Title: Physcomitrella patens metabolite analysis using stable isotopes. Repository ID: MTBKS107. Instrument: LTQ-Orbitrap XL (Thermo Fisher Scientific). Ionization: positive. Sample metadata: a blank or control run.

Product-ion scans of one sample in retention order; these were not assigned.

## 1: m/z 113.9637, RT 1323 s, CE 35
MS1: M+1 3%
strong (>30%): 72.992 96.111
medium (5-30%): 71.933 82.047 96.991 99.104 107.868
weak (<5%): 68.008 69.937 84.022 86.965

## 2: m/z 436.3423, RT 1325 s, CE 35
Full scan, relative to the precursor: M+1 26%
strong (>30%): 391.002
medium (5-30%): 418.457

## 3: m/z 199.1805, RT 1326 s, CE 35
strong (>30%): 158.057
medium (5-30%): 181.220

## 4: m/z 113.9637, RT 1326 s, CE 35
strong (>30%): 73.049 85.992 102.119
medium (5-30%): 70.035 72.100 84.084 84.991 97.126 105.056 113.964
weak (<5%): 74.077

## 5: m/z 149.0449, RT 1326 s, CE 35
strong (>30%): 132.982
medium (5-30%): 121.083

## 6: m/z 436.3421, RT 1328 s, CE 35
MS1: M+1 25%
strong (>30%): 390.945

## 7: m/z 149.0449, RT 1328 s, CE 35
strong (>30%): 132.991
medium (5-30%): 121.133
weak (<5%): 107.101

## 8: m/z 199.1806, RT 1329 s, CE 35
strong (>30%): 157.988
medium (5-30%): 100.089 117.066 180.991

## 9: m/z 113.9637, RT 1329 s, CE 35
strong (>30%): 82.062 85.977 98.907 105.980
medium (5-30%): 51.966 55.046 67.937 69.040 78.997 84.084

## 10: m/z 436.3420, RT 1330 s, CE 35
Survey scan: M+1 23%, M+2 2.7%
strong (>30%): 391.091
medium (5-30%): 390.439
weak (<5%): 279.072

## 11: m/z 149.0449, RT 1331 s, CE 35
strong (>30%): 132.978
medium (5-30%): 121.126

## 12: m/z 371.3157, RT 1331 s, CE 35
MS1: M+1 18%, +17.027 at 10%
strong (>30%): 129.103 147.013 240.740 259.061
medium (5-30%): 111.084 133.112 177.161 311.014 329.847 353.203 355.089

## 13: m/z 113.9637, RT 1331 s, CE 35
strong (>30%): 73.008 92.911
medium (5-30%): 69.943 71.995 82.049 86.027 97.114 98.992 104.930
weak (<5%): 69.089 79.105

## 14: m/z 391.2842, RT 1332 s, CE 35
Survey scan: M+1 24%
strong (>30%): 149.060 278.933
medium (5-30%): 166.969
weak (<5%): 150.131

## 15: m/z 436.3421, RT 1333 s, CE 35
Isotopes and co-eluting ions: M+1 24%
strong (>30%): 391.109
medium (5-30%): 390.399
weak (<5%): 394.964

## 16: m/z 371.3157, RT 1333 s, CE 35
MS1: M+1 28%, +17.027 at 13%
strong (>30%): 129.051 147.039 258.955
medium (5-30%): 111.030 330.020 347.200 353.046 355.074
weak (<5%): 359.328 361.931

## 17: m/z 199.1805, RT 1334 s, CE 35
strong (>30%): 74.085 158.087
medium (5-30%): 100.127 117.138 153.074 181.103

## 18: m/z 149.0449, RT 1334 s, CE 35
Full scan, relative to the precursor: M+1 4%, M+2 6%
strong (>30%): 132.991
medium (5-30%): 121.058

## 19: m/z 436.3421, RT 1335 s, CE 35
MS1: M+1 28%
strong (>30%): 391.038
medium (5-30%): 390.364
weak (<5%): 418.400

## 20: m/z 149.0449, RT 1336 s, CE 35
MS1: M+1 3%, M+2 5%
strong (>30%): 133.007
medium (5-30%): 120.985

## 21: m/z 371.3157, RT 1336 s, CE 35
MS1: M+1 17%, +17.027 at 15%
strong (>30%): 129.065 147.032 240.905 259.071 352.794
medium (5-30%): 111.040 240.028 324.968 329.826 334.788 354.865 356.126
weak (<5%): 327.233

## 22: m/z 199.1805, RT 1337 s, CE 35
strong (>30%): 74.031 157.983
medium (5-30%): 100.031 180.994
weak (<5%): 117.115

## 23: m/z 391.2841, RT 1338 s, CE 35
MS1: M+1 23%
strong (>30%): 149.102 278.977
medium (5-30%): 150.079 166.982 260.147 260.917
weak (<5%): 373.040

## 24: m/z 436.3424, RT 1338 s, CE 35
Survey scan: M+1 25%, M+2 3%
strong (>30%): 391.026
medium (5-30%): 390.384 403.662
weak (<5%): 417.733

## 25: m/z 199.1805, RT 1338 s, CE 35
strong (>30%): 74.041 157.960
medium (5-30%): 100.021 181.108

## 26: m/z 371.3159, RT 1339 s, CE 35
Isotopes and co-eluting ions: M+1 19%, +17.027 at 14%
strong (>30%): 129.010 147.004 241.042 259.030
medium (5-30%): 111.030 240.255 324.826 330.119 334.754 353.057 355.127 361.861
weak (<5%): 325.665 329.094 354.260

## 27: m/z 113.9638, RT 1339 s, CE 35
strong (>30%): 73.042 96.102 101.943
medium (5-30%): 70.069 79.068 84.971 86.999 97.135 104.896

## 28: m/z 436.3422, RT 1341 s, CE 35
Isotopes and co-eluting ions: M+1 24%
strong (>30%): 391.136

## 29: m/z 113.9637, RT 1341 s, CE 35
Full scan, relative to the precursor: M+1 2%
strong (>30%): 70.958 79.084 82.088 84.979 96.078 97.136 103.041 105.127
medium (5-30%): 59.088 69.939

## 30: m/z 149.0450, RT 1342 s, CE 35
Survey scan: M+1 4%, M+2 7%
strong (>30%): 133.033
medium (5-30%): 120.993
